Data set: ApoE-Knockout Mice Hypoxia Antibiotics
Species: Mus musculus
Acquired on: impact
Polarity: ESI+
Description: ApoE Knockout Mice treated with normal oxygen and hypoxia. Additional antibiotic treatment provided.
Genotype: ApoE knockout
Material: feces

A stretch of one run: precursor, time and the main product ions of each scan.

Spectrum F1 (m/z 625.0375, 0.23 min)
# peak_mz|height (%)
289.9429|2.4
331.9543|3.8
351.9602|2.3
393.9713|7.8
413.9755|3.5
415.9717|3.1
455.9860|3.6
475.9946|5.2
477.9903|7.2
540.0073|19.0
541.0104|5.7
558.0159|8.4
622.0281|100.0
623.0307|41.9

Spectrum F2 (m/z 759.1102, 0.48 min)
# peak_mz|height (%)
121.0656|45.7
122.0683|4.3
138.0634|4.3
138.0907|7.1
271.9420|7.1
369.9567|4.5
477.9838|5.0
500.5166|4.4
539.9995|7.8
561.5985|4.3
622.0271|100.0
623.0333|20.5
625.0486|5.0
742.3152|4.7

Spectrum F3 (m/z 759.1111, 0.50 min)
# peak_mz|height (%)
121.0650|73.8
122.0623|5.9
134.0751|7.7
142.9423|8.6
182.0445|5.6
229.1272|5.9
236.1034|6.6
246.1464|7.0
334.9161|5.9
572.5622|7.7
621.9418|11.5
622.0294|100.0
623.0305|16.9
624.0246|7.3

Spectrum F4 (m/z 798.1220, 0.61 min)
# peak_mz|height (%)
116.0506|2.5
118.0672|2.0
131.0738|2.0
160.0384|2.1
160.0758|100.0
161.0518|2.5
161.0800|13.4
162.0807|5.2
177.1024|8.7
178.1078|3.7
449.5087|1.9
602.8236|1.9
622.0292|17.7
623.0369|2.9

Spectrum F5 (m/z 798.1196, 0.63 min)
# peak_mz|height (%)
89.0167|1.7
132.0805|2.9
133.0680|1.9
136.0632|1.8
160.0755|100.0
161.0790|10.4
177.1012|6.5
178.1004|3.2
261.1492|2.0
346.2496|1.9
494.5692|2.0
621.9326|3.6
622.0237|19.3
623.0151|2.6

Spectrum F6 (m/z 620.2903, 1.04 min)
# peak_mz|height (%)
289.9452|10.0
329.9560|6.5
331.9532|14.1
351.9606|9.6
373.9632|6.1
393.9705|25.2
413.9763|13.5
415.9711|17.6
455.9878|17.4
475.9937|21.1
477.9889|39.5
540.0062|100.0
541.0115|8.4
558.0179|30.2

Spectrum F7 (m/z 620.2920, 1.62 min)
# peak_mz|height (%)
269.9357|6.7
289.9425|7.6
331.9539|10.4
351.9609|10.8
393.9717|24.8
413.9769|17.0
415.9720|10.7
455.9860|19.4
457.9832|6.5
475.9931|17.5
477.9887|39.3
540.0062|100.0
541.0087|10.5
558.0162|32.6

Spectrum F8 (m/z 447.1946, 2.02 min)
# peak_mz|height (%)
150.0923|7.4
172.0764|5.8
178.1225|100.0
179.1254|13.2
180.1013|7.4
187.1454|11.1
202.1246|8.6
218.1531|9.6
230.0482|22.8
254.0483|56.7
255.0519|8.3
310.1123|7.0
391.1309|23.1
447.1904|7.6

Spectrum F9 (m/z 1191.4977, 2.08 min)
# peak_mz|height (%)
337.2524|10.0
462.2672|100.0
463.2696|29.4
464.2680|9.1
478.2618|11.1
480.2775|64.8
481.2799|20.3
498.2876|60.7
499.2902|18.3
516.2968|16.6
1013.5744|11.3
1031.5851|12.3
1032.5914|7.4
1111.5419|9.8

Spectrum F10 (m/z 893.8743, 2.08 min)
# peak_mz|height (%)
126.0223|3.6
319.2409|4.6
337.2518|23.6
338.2554|6.5
462.2668|100.0
463.2687|31.3
464.2675|10.3
478.2607|7.7
480.2760|41.3
481.2801|10.5
482.2787|3.2
498.2874|29.6
499.2901|7.5
516.2968|4.7

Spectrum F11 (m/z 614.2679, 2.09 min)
# peak_mz|height (%)
126.0221|9.9
208.0644|7.0
209.1327|5.2
227.1432|7.7
227.1794|4.5
319.2415|10.3
337.2524|39.8
338.2549|10.1
462.2665|100.0
463.2685|27.0
464.2672|7.4
480.2759|14.0
481.2782|4.3
498.2868|4.9

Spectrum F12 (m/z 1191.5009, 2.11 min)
# peak_mz|height (%)
337.2518|11.0
462.2669|100.0
463.2702|27.8
464.2669|6.0
480.2769|64.2
481.2794|17.6
498.2873|53.2
499.2906|15.5
516.2984|13.2
1013.5773|11.2
1014.5798|6.6
1031.5858|13.3
1032.5920|6.4
1111.5444|7.6

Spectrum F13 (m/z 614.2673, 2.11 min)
# peak_mz|height (%)
126.0219|10.7
208.0645|8.8
209.1329|4.6
213.1632|4.4
227.1437|8.0
319.2417|15.4
337.2522|41.0
338.2555|12.0
462.2663|100.0
463.2689|30.8
464.2668|9.1
480.2754|16.6
481.2787|5.1
498.2866|5.0

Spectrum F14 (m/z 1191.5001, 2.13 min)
# peak_mz|height (%)
337.2515|15.4
462.2669|100.0
463.2689|29.7
480.2772|84.5
481.2798|26.8
482.2793|7.3
498.2864|63.2
499.2902|18.2
516.2974|14.5
1013.5753|11.3
1014.5823|10.6
1031.5878|15.1
1032.5889|10.0
1111.5420|9.8

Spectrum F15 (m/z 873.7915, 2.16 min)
# peak_mz|height (%)
126.0561|25.6
185.1622|31.9
204.0868|59.2
233.1280|26.1
276.1628|22.2
326.2459|71.7
337.2529|43.1
439.3282|27.2
462.2667|100.0
463.2690|38.3
480.2798|49.2
520.2723|25.6
591.3245|29.7
851.4411|21.7

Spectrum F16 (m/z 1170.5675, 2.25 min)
# peak_mz|height (%)
343.1606|7.4
462.2609|6.8
464.2812|35.6
465.2834|12.2
468.2477|6.8
480.2727|11.0
482.2891|7.8
500.3020|6.8
504.2763|6.5
591.3161|100.0
592.3187|37.9
593.3305|68.9
594.3326|18.0
595.3478|9.9

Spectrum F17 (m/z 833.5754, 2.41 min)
# peak_mz|height (%)
245.1537|3.4
335.2358|7.5
353.2467|87.1
354.2512|25.0
355.2565|7.3
371.2581|100.0
372.2605|18.3
373.2715|17.7
374.2722|4.3
387.2523|3.9
389.2675|19.2
390.2716|4.1
407.2786|3.8
425.2883|3.3

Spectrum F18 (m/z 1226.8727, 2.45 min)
# peak_mz|height (%)
159.1169|1.5
337.2524|4.3
338.2556|1.2
355.2641|73.5
356.2670|15.2
357.2694|2.0
373.2748|100.0
374.2775|24.6
375.2798|3.0
391.2842|17.0
392.2875|4.8
409.2941|3.4
817.5797|5.0
818.5836|3.4

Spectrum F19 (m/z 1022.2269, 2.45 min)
# peak_mz|height (%)
159.1174|2.4
319.2424|1.8
337.2527|7.3
338.2546|2.3
355.2637|94.9
356.2667|21.0
357.2688|3.5
373.2741|100.0
374.2767|25.6
375.2799|4.0
391.2836|14.1
392.2863|3.8
409.2941|2.0
817.5798|2.8

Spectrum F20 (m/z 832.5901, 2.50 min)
# peak_mz|height (%)
271.1692|9.9
335.2368|24.4
353.2478|100.0
354.2502|26.0
355.2615|20.5
371.2576|50.2
372.2609|12.5
373.2726|20.8
389.2679|89.6
390.2716|22.4
407.2781|32.8
408.2819|9.8
424.3038|22.2
429.2610|17.2

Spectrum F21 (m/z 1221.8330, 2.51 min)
# peak_mz|height (%)
335.2371|8.8
353.2473|52.1
354.2500|13.5
355.2620|15.1
371.2580|44.7
372.2607|11.2
373.2727|29.7
374.2764|6.6
389.2683|86.5
390.2709|22.2
391.2796|5.9
407.2786|100.0
408.2818|27.9
813.5471|8.5

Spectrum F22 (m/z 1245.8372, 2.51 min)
# peak_mz|height (%)
371.2574|3.2
389.2657|2.8
407.2780|3.2
408.2809|3.9
429.2601|100.0
430.2643|34.4
431.2720|12.8
432.2779|3.8
447.2697|8.9
448.2732|3.3
630.9028|3.4
835.5295|10.6
836.5345|8.6
837.5435|4.1

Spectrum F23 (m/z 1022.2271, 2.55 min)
# peak_mz|height (%)
159.1172|2.6
337.2528|6.7
338.2567|2.2
355.2639|62.7
356.2665|16.8
357.2688|1.7
373.2744|100.0
374.2767|22.5
375.2791|2.7
391.2841|64.0
392.2874|15.0
393.2894|2.2
817.5767|3.8
818.5825|2.4

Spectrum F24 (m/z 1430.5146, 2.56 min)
# peak_mz|height (%)
159.1171|2.1
337.2520|6.1
355.2639|42.8
356.2657|14.2
371.2554|1.8
373.2738|100.0
374.2768|22.2
375.2817|4.0
391.2831|89.2
392.2866|24.0
393.2880|2.9
817.5823|12.8
818.5798|9.3
819.5844|3.4

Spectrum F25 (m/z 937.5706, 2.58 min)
# peak_mz|height (%)
159.1167|10.4
337.2535|12.3
353.2447|9.9
355.2622|100.0
356.2646|19.9
371.2565|15.2
372.2606|8.7
373.2728|82.0
374.2773|21.8
375.2786|8.7
391.2821|23.8
395.2927|10.5
413.3051|56.4
414.3078|12.0

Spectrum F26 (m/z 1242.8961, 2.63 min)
# peak_mz|height (%)
355.2634|8.2
373.2345|2.9
373.2754|100.0
374.2777|27.3
391.2848|9.9
392.2884|2.6
426.3220|32.0
427.3245|6.8
431.2770|3.1
799.5701|5.1
800.5725|2.7
817.5818|27.8
818.5842|12.6
819.5873|3.2

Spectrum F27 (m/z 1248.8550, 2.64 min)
# peak_mz|height (%)
355.2631|20.9
356.2664|13.6
373.2743|65.1
374.2773|49.7
375.2803|15.1
426.3206|29.3
427.3244|23.7
431.2771|100.0
432.2803|24.8
449.2871|14.9
818.5844|15.4
819.5864|12.3
839.5620|25.3
840.5653|15.4

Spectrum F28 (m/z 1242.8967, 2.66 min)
# peak_mz|height (%)
355.2639|38.1
356.2673|9.1
373.2750|100.0
374.2780|24.8
375.2804|3.2
391.2844|12.9
426.3221|75.9
427.3245|18.8
431.2774|5.0
799.5708|5.6
817.5812|34.0
818.5845|18.3
819.5879|4.7
834.6077|3.6

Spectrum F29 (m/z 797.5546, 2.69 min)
# peak_mz|height (%)
135.1184|8.6
159.1151|8.5
335.2361|13.6
337.2545|10.2
353.2460|29.6
354.2477|12.9
355.2625|100.0
356.2664|17.9
357.2732|17.2
371.2549|17.1
372.2607|13.2
373.2736|42.3
388.2137|10.5
389.2681|24.3

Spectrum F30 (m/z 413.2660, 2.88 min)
# peak_mz|height (%)
117.0934|10.9
120.0811|10.9
133.1009|11.1
147.1170|14.9
156.0806|10.9
173.1340|14.1
175.1496|13.0
178.8960|10.9
181.0535|11.9
197.1292|14.3
205.0367|11.4
322.3149|12.5
395.2999|11.4
413.2656|100.0

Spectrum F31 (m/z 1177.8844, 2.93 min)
# peak_mz|height (%)
181.1238|2.0
195.1394|1.6
243.2118|2.3
321.2564|1.5
339.2678|6.5
340.2711|1.8
357.2792|100.0
358.2824|25.4
359.2855|3.5
373.2725|1.9
375.2891|23.6
376.2917|6.2
391.2852|2.0
393.2984|1.6

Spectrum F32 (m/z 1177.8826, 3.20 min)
# peak_mz|height (%)
243.2102|1.9
339.2682|6.1
340.2735|2.1
357.2789|100.0
358.2816|25.5
359.2844|3.6
375.2891|18.5
376.2924|3.6
393.3026|3.6
767.5773|3.9
768.5844|2.3
785.5903|14.7
786.5948|8.0
787.6000|2.1

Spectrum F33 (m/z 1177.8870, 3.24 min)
# peak_mz|height (%)
339.2692|12.1
340.2720|2.9
357.2807|100.0
357.9008|4.1
358.2835|64.6
359.2862|5.6
375.2903|37.5
376.2928|7.5
393.3001|3.3
767.5807|4.1
768.5834|2.1
785.5929|26.8
786.5953|13.5
787.5966|2.7

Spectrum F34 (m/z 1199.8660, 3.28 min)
# peak_mz|height (%)
104.1082|8.7
184.0734|15.2
185.0788|9.1
282.2882|9.9
300.2929|12.4
413.2178|13.6
413.2656|100.0
414.2043|8.2
414.2677|47.0
415.2803|48.1
416.2834|27.2
433.2938|13.2
434.2912|11.0
494.3188|10.1

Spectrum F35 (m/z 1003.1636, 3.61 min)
# peak_mz|height (%)
104.1071|38.9
184.0743|34.0
459.2488|22.1
460.2509|8.0
478.3299|5.9
496.3398|100.0
497.3423|28.5
498.3466|4.4
510.3576|5.3
518.3213|69.5
519.3245|23.3
520.3279|4.8
991.6686|15.5
992.6751|10.4

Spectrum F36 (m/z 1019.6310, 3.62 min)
# peak_mz|height (%)
104.1070|30.1
184.0742|100.0
185.0767|6.1
478.3301|9.3
496.3403|82.3
497.3425|22.0
498.3429|5.0
518.3187|5.3
519.3278|6.8
520.3271|5.1
522.3551|25.0
523.3563|9.0
1017.6833|8.4
1019.6309|4.2

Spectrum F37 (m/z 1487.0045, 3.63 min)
# peak_mz|height (%)
104.1072|7.9
184.0744|8.8
478.3290|2.9
496.3406|100.0
497.3435|20.4
498.3446|4.1
510.3541|1.6
599.4389|2.9
991.6710|51.4
992.6744|26.8
993.6771|6.6
994.6829|1.4

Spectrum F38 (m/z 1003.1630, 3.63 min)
# peak_mz|height (%)
104.1069|35.9
184.0739|32.0
459.2474|22.7
460.2496|6.3
478.3293|6.2
496.3394|100.0
497.3427|26.9
498.3424|4.5
510.3539|3.7
518.3214|72.6
519.3243|16.3
520.3264|5.4
991.6695|12.2
992.6725|9.9

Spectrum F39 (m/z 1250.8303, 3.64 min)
# peak_mz|height (%)
104.1069|24.6
184.0742|31.8
459.2486|11.7
478.3288|5.8
496.3396|100.0
497.3418|29.6
498.3444|6.4
510.3526|5.5
518.3213|56.5
519.3235|19.5
991.6689|26.1
992.6736|13.2
1013.6511|18.2
1014.6586|11.1

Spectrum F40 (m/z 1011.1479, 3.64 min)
# peak_mz|height (%)
104.1073|42.1
105.1106|2.7
184.0750|2.5
459.2474|36.6
460.2515|6.3
496.3395|3.2
510.3551|4.6
515.3094|3.1
518.3209|100.0
519.3237|19.6
520.3276|2.7
762.9753|2.9
763.4794|3.1
1011.1478|6.6

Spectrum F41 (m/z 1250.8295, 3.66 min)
# peak_mz|height (%)
104.1064|29.9
184.0731|42.3
459.2485|16.0
478.3257|6.5
496.3385|100.0
497.3434|27.5
498.3465|6.2
518.3205|54.4
519.3257|13.7
760.5809|6.7
991.6683|19.1
992.6746|12.5
1013.6532|17.2
1014.6526|9.5

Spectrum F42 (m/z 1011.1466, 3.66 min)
# peak_mz|height (%)
86.0962|2.3
104.1070|33.7
184.0753|3.9
459.2473|35.7
460.2517|8.1
496.3381|4.7
510.3535|3.8
515.3109|2.5
518.3212|100.0
519.3240|19.3
520.3273|2.0
762.9828|2.3
763.4766|2.6
1011.1451|3.6

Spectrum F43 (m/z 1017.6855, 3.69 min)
# peak_mz|height (%)
104.1069|11.9
184.0742|100.0
185.0773|5.3
459.2484|3.9
478.3284|3.1
496.3390|53.3
497.3424|15.5
498.3435|2.2
518.3207|5.1
519.3224|2.4
522.3542|38.9
523.3575|10.9
524.3609|2.2
1017.6849|14.2

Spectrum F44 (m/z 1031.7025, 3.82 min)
# peak_mz|height (%)
104.1068|37.1
184.0742|64.6
185.0790|7.0
492.3449|4.9
504.3451|7.4
510.3555|98.0
511.3580|27.6
512.3582|5.6
522.3549|100.0
523.3578|30.7
524.3654|4.9
536.3702|4.1
544.3359|9.7
1031.7007|34.0

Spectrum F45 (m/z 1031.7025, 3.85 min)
# peak_mz|height (%)
104.1069|37.6
184.0747|70.5
185.0773|4.3
492.3451|5.8
504.3440|6.3
510.3551|100.0
511.3573|26.2
512.3640|5.8
522.3555|98.9
523.3592|29.0
524.3619|5.7
536.3707|4.4
544.3356|6.7
1031.7014|29.9

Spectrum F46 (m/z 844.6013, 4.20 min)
# peak_mz|height (%)
104.1063|12.8
146.9819|29.4
164.9942|4.5
341.3051|26.7
342.2947|3.2
363.2856|4.5
364.2910|2.6
461.2690|2.5
487.2786|68.7
488.2801|19.3
489.2814|7.6
546.3516|100.0
547.3544|26.3
548.3572|8.7

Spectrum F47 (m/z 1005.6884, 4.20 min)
# peak_mz|height (%)
104.1066|10.2
184.0743|97.8
185.0777|5.2
341.3047|4.8
464.3138|2.3
482.3222|4.0
487.2802|2.4
506.3599|5.7
507.3636|2.2
524.3705|100.0
525.3734|28.3
526.2899|2.8
526.3765|6.5
546.3506|4.6

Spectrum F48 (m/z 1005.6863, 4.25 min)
# peak_mz|height (%)
104.1070|12.1
184.0741|30.0
185.0768|1.8
506.3604|5.1
507.3633|1.8
524.3708|100.0
525.3736|27.8
526.3760|5.1

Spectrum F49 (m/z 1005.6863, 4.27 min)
# peak_mz|height (%)
104.1070|13.9
184.0747|31.9
185.0779|2.6
258.1128|1.2
506.3609|6.0
507.3651|2.6
524.3705|100.0
525.3733|31.4
526.3774|5.9

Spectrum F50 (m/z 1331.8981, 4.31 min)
# peak_mz|height (%)
104.1071|46.9
184.0737|15.3
487.2798|23.2
488.2814|6.0
524.3730|7.8
538.3832|4.4
546.3527|100.0
547.3561|34.8
548.3609|5.4
806.5674|7.0
1067.1921|4.2
1069.7117|37.6
1070.7177|18.9
1071.7158|6.2

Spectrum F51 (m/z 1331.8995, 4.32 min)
# peak_mz|height (%)
104.1071|36.8
184.0741|21.1
487.2781|18.3
488.2797|6.6
524.3685|11.0
525.3725|3.3
538.3829|6.3
546.3527|100.0
547.3557|32.6
548.3535|5.6
806.5733|5.9
1069.7141|33.0
1070.7177|22.0
1071.7177|7.8

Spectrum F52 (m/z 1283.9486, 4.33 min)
# peak_mz|height (%)
104.1067|5.5
184.0738|100.0
185.0760|7.3
506.3589|2.2
524.3700|43.4
525.3722|10.1
526.3788|2.1
538.3885|2.2
546.3514|2.1
758.5651|4.0
760.5839|33.1
761.5833|13.2
762.5854|6.1
1283.9443|10.6

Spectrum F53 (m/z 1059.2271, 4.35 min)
# peak_mz|height (%)
104.1061|38.9
184.0738|34.8
185.0768|4.7
487.2789|25.0
488.2823|6.1
506.3595|8.8
524.3701|100.0
525.3741|31.4
526.3776|7.1
546.3532|86.7
547.3554|29.2
548.3616|6.1
1047.7357|15.1
1048.7362|8.4

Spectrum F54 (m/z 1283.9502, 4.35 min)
# peak_mz|height (%)
104.1080|6.5
184.0743|100.0
185.0762|8.2
186.0800|2.5
524.3698|35.2
525.3729|10.3
546.3532|3.0
758.5682|2.3
760.4680|2.5
760.5818|28.1
761.5831|12.9
762.5927|4.0
1281.9348|2.8
1283.9458|12.2

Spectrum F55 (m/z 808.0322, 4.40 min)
# peak_mz|height (%)
86.1000|3.6
87.1050|1.9
104.1068|15.4
124.9974|3.6
146.9822|1.8
184.0740|100.0
185.0757|10.2
487.2811|31.2
488.2812|8.7
490.2831|1.8
506.3603|2.6
546.3501|25.0
547.3535|7.3
548.3609|2.2

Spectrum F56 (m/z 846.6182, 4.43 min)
# peak_mz|height (%)
86.0960|1.3
104.1070|33.7
105.1094|2.0
146.9817|2.4
341.3031|2.1
487.2785|74.1
488.2827|15.2
489.2831|4.6
546.3519|100.0
547.3561|28.9
548.3587|4.4

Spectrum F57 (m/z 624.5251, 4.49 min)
# peak_mz|height (%)
290.9243|1.9
323.2554|43.6
324.2580|10.2
331.9533|3.1
393.9712|4.0
413.9747|2.3
415.9728|2.2
455.9873|3.2
475.9935|4.6
477.9897|6.2
540.0056|13.1
541.0070|2.2
558.0181|4.9
622.0283|100.0

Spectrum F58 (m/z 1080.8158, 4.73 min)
# peak_mz|height (%)
146.9833|35.2
164.9929|5.3
538.3883|6.8
577.5187|6.2
597.4900|8.0
599.5027|27.3
600.5058|10.2
723.4932|35.1
724.4960|27.4
780.5487|18.6
781.5500|10.4
782.5646|100.0
783.5665|36.7
784.5745|13.6

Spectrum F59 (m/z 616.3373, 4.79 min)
# peak_mz|height (%)
89.0626|10.5
133.0856|17.9
140.0727|21.6
146.9950|10.0
214.0632|10.3
281.9602|10.3
297.0930|33.9
306.1104|12.4
324.0545|21.3
325.0720|12.4
344.0833|16.6
455.9788|11.8
598.3288|11.1
616.3370|100.0

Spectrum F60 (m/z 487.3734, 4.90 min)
# peak_mz|height (%)
109.1062|3.0
133.0464|4.0
150.1009|3.0
154.0645|6.1
184.0382|3.1
197.0791|12.2
229.0791|3.7
247.0721|3.4
289.1748|3.8
417.1843|3.2
484.4033|5.0
485.3267|5.2
485.3614|4.6
487.3704|100.0

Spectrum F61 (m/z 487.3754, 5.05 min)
# peak_mz|height (%)
111.0472|3.5
129.0594|3.0
143.0782|4.0
184.0869|5.1
208.1336|3.1
257.1327|3.1
261.1364|3.3
269.1813|2.9
290.1850|2.9
341.2665|3.5
352.1553|3.3
469.3525|4.1
485.2752|3.0
487.3731|100.0

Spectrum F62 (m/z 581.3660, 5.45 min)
# peak_mz|height (%)
102.0542|3.8
130.0569|2.8
135.0803|3.2
143.0759|2.7
167.1472|3.9
177.0419|3.3
184.0731|17.4
225.0914|3.3
228.0709|2.7
341.2695|3.3
348.6703|3.9
395.3337|2.9
455.2349|3.6
581.3663|100.0

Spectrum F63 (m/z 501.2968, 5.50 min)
# peak_mz|height (%)
107.0136|2.2
146.0665|2.3
169.1018|2.3
179.1706|2.2
184.0752|2.3
195.0848|2.4
201.0615|2.3
227.1065|2.4
262.1062|3.0
459.2408|1.8
484.2948|1.9
499.2995|2.7
501.2960|100.0

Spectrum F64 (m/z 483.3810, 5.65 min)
# peak_mz|height (%)
85.0010|4.4
97.0946|3.6
106.0762|3.1
133.0856|3.1
157.0699|3.4
159.0625|3.3
187.0710|3.6
252.1818|3.1
281.1117|3.0
301.0796|3.4
387.3077|3.1
409.3233|3.1
441.2009|3.5
483.3801|100.0

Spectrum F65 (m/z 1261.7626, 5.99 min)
# peak_mz|height (%)
126.0566|6.1
138.0526|7.6
144.0670|9.1
168.0661|6.5
186.0763|38.7
187.0796|5.5
204.0872|76.8
205.0911|8.7
366.1396|100.0
367.1424|28.4
368.1394|3.3
554.5212|3.4
572.5234|7.1
573.5247|3.2

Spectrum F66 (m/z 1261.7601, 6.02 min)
# peak_mz|height (%)
126.0543|6.0
138.0548|9.1
144.0669|9.9
168.0667|4.2
186.0772|40.7
204.0873|73.9
205.0905|4.7
366.0811|4.8
366.1393|100.0
367.1430|10.4
368.1466|4.3
554.5156|2.9
572.5217|6.3
573.5316|2.8

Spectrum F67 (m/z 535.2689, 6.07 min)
# peak_mz|height (%)
95.0859|5.4
133.0902|4.8
135.1172|4.7
277.1062|4.8
347.2029|5.4
434.2392|5.1
436.2065|5.2
447.2784|5.2
448.2699|7.4
463.2919|6.2
476.2512|10.3
477.2607|5.7
532.3450|5.1
535.2692|100.0

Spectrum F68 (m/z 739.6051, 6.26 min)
# peak_mz|height (%)
146.9815|7.5
183.9601|3.9
184.0744|50.7
185.0769|7.2
186.0781|3.5
224.2168|3.5
239.2352|5.1
295.9328|3.6
381.1707|4.1
381.2984|100.0
382.3025|41.2
537.4824|5.3
559.4701|5.0
681.4606|4.1

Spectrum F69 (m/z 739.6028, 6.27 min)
# peak_mz|height (%)
146.9838|15.8
161.1315|4.8
184.0735|64.4
185.0780|22.7
186.0761|6.6
219.1169|4.5
381.2992|100.0
382.2997|25.4
383.2998|10.1
537.4859|5.3
558.4537|5.1
559.4605|5.1
683.4646|4.5
737.5842|5.5

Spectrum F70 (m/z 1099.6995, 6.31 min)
# peak_mz|height (%)
96.0463|7.3
126.0575|7.2
138.0530|10.2
168.0649|7.9
186.0772|33.9
187.0815|12.6
204.0871|100.0
205.0924|7.9
366.1385|13.0
554.5136|22.9
555.5242|8.5
572.5259|43.9
573.5214|10.3
782.5621|7.3

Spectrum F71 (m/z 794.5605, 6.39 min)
# peak_mz|height (%)
146.9835|17.8
184.0742|100.0
185.0772|19.9
577.5220|4.5
589.5187|3.9
606.5685|4.2
611.5065|5.0
621.4888|3.5
669.4485|3.9
728.5146|4.6
735.5155|5.0
736.5727|4.6
737.4986|3.6
792.5713|5.3

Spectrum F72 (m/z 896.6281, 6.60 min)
# peak_mz|height (%)
264.2701|16.8
265.2526|10.3
272.2599|7.0
273.2668|8.6
282.2778|32.7
283.2848|7.1
300.2885|17.4
301.2961|10.1
314.2700|9.3
536.5027|14.6
554.5135|100.0
555.5148|27.7
572.5244|57.3
573.5256|29.7

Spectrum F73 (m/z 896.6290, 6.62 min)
# peak_mz|height (%)
264.2692|19.4
265.2522|18.8
272.2600|12.3
282.2786|44.5
283.2842|13.0
300.2878|15.8
536.5068|22.0
537.5087|9.8
554.5133|100.0
555.5153|42.6
556.5206|11.7
572.5258|57.0
573.5240|16.8
574.5164|8.8

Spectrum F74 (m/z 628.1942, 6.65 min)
# peak_mz|height (%)
167.0562|20.3
223.0648|52.5
224.0644|26.2
225.0437|30.9
226.0461|20.1
267.0038|16.5
281.0494|20.0
285.0101|52.1
299.0618|55.1
300.0595|17.8
355.0713|100.0
356.0693|49.0
359.0271|18.3
371.1037|17.8

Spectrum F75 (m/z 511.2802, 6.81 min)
# peak_mz|height (%)
84.0399|11.0
95.0831|7.9
113.0626|10.2
129.0573|8.9
142.9393|100.0
160.9497|8.2
163.1500|9.4
165.0582|11.2
205.1230|8.4
325.0309|8.9
325.2715|11.5
390.3434|8.4
422.2561|7.9
431.3189|7.9

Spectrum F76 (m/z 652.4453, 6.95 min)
# peak_mz|height (%)
164.9148|3.0
178.1234|4.2
179.1279|2.6
202.1189|3.2
203.1366|2.9
218.1543|96.7
219.1578|17.8
242.1558|2.8
250.2547|4.5
264.2688|13.7
265.2712|3.8
435.3007|100.0
436.3039|24.5
437.3046|3.6

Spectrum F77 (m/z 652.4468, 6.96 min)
# peak_mz|height (%)
176.1105|2.1
178.1232|3.8
189.1152|2.1
218.1549|100.0
219.1580|19.2
220.1605|1.9
264.2683|14.1
299.2168|2.5
348.8711|1.8
432.2871|2.0
435.2352|3.7
435.3002|89.5
436.3054|26.8
437.3056|6.2

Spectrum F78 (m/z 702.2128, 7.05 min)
# peak_mz|height (%)
184.0716|21.0
223.0644|58.0
225.0445|30.2
285.0105|37.6
299.0618|59.8
300.0619|23.7
303.0221|26.5
341.0194|20.1
355.0690|100.0
356.0712|27.8
357.0667|22.7
359.0270|55.4
371.0975|22.1
429.0877|25.9

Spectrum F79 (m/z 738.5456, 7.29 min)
# peak_mz|height (%)
89.0544|5.0
117.0914|5.7
129.0531|5.3
154.9906|4.8
155.1468|4.8
184.0750|12.8
185.0653|4.6
186.0729|6.5
205.1539|4.8
233.1757|7.7
441.0674|5.4
558.4875|5.3
735.5072|6.1
738.5485|100.0

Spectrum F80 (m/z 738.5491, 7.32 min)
# peak_mz|height (%)
131.0741|4.7
133.0858|4.5
145.0863|5.0
161.1421|4.7
184.0723|32.2
185.0771|7.3
186.0774|5.0
191.0883|5.5
219.1647|4.6
233.1787|4.7
429.2208|4.8
477.9764|4.8
490.3149|4.7
738.5496|100.0

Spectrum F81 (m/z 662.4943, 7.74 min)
# peak_mz|height (%)
128.0323|5.7
137.0733|6.2
231.1971|6.3
264.2601|5.7
295.2480|7.0
475.9885|5.7
529.0057|6.7
577.4706|9.0
594.5062|100.0
595.5036|20.2
596.4608|5.7
600.5872|6.3
616.4861|6.8
660.7100|5.8

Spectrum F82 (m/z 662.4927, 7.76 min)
# peak_mz|height (%)
115.0766|6.7
125.0195|7.2
142.0867|5.9
216.1326|7.1
357.2899|6.1
403.2544|6.7
576.4601|10.4
592.7070|6.4
594.5048|100.0
595.3655|6.1
595.5095|44.2
596.5179|12.1
616.4786|7.2
642.4818|6.9

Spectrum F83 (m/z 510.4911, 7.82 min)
# peak_mz|height (%)
81.0673|8.0
96.9554|6.8
132.0631|7.4
193.8232|7.0
224.2381|14.1
236.2377|100.0
237.2420|15.1
238.2397|9.4
250.2525|19.2
254.2514|16.0
256.2635|7.2
264.2687|57.5
265.2739|10.4
282.2828|17.8

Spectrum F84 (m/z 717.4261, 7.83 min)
# peak_mz|height (%)
118.0956|9.9
131.0695|10.9
149.1315|9.9
151.1093|26.9
193.1599|16.7
194.1635|12.1
264.2619|10.2
497.1945|14.5
497.2776|100.0
498.2796|43.3
499.2312|10.2
499.2834|21.5
655.2144|10.2
717.4189|33.7
